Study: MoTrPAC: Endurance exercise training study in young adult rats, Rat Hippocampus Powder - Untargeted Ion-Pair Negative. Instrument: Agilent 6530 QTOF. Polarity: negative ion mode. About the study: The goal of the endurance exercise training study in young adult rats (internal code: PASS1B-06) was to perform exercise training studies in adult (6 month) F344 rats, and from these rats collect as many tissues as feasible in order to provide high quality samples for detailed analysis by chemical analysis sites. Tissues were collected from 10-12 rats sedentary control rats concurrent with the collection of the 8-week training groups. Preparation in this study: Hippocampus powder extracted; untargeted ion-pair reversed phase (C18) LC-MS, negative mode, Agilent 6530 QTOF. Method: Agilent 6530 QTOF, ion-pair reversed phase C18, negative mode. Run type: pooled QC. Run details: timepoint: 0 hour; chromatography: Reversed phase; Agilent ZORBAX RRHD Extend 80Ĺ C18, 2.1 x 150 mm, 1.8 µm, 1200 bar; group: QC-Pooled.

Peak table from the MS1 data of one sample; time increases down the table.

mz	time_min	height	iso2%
603.042	4.99	1.6e3	-
627.020	4.99	1.1e3	-
606.039	5.00	1.3e3	-
997.189	5.00	1.3e3	-
658.945	5.00	9.2e2	-
425.081	5.10	2.0e3	-
529.925	5.10	1.4e3	-
426.084	5.12	1.2e3	-
762.212	5.14	1.6e3	-
274.105	5.14	1.1e3	-
130.945	5.17	1.8e3	-
102.976	5.19	1.8e3	-
217.004	5.20	1.5e3	-
605.906	5.20	9.9e2	-
544.978	5.27	1.8e3	27
944.025	5.27	9.0e2	-
543.022	5.29	1.6e3	-
891.113	5.30	3.1e3	-
779.120	5.30	2.5e3	-
913.095	5.30	1.5e3	-
467.035	5.30	1.4e3	-
333.060	5.32	3.1e3	-
603.071	5.34	1.8e3	-
293.049	5.34	1.3e3	-
704.098	5.34	1.0e3	-
634.001	5.35	2.2e3	-
621.045	5.37	1.2e3	-
326.986	5.37	1.1e3	-
623.135	5.37	1.1e3	-
1056.031	5.39	2.6e3	-
335.978	5.39	1.3e3	-
687.071	5.39	1.2e3	-
461.022	5.39	1.2e3	-
463.024	5.40	2.6e3	29
241.011	5.40	1.6e3	-
481.997	5.42	2.0e3	-
741.077	5.45	1.2e3	-
431.057	5.47	2.5e3	-
515.058	5.47	2.4e3	-
461.987	5.47	2.2e3	-
